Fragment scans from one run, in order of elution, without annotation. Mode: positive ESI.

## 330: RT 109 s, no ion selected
          m/z    Intensität
---------------------------
     150.1000            95
     156.1000            13
     194.0000           100

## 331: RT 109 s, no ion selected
          m/z    Intensität
---------------------------
     150.1000           100
     156.1000            19
     194.0000            67

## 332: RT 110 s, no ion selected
          m/z    Intensität
---------------------------
     150.1000           100
     156.1000            10
     194.0000            42

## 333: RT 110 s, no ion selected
          m/z    Intensität
---------------------------
     150.1000           100
     156.1000             6
     194.0000            34

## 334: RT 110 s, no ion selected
          m/z    Intensität
---------------------------
     150.1000           100
     156.1000             7
     194.0000            39

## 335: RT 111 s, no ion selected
          m/z    Intensität
---------------------------
     150.1000           100
     194.0000            32

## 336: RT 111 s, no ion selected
          m/z    Intensität
---------------------------
     150.1000           100
     156.1000             6
     194.0000            32

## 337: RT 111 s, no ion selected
          m/z    Intensität
---------------------------
     150.1000           100
     194.0000            22

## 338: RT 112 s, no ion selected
          m/z    Intensität
---------------------------
     150.1000           100
     194.0000            20

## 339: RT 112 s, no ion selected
          m/z    Intensität
---------------------------
     150.1000           100
     194.0000            18

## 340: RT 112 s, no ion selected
          m/z    Intensität
---------------------------
     150.1000           100
     194.0000            16

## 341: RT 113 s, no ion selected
          m/z    Intensität
---------------------------
     150.1000           100
     194.0000            15

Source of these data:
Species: Mus musculus
Acquired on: Waters Xevo-TQ-S
Study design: Mice were dosed with TCDD at six dose levels every 4 days for 28 days to test whether dose-dependent disruption of propionyl-CoA metabolism produces toxic intermediates contributing to hepatotoxicity. Polar liver metabolites were profiled across the dose series, with vehicle-treated mice as controls.
Method: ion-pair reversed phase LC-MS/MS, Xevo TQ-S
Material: Liver
Time: 28 days
Treatment: TCDD
Dose: 10.0 microgram per kilogram
Study: Prj171 Mm TCDD RDDR-28D Male
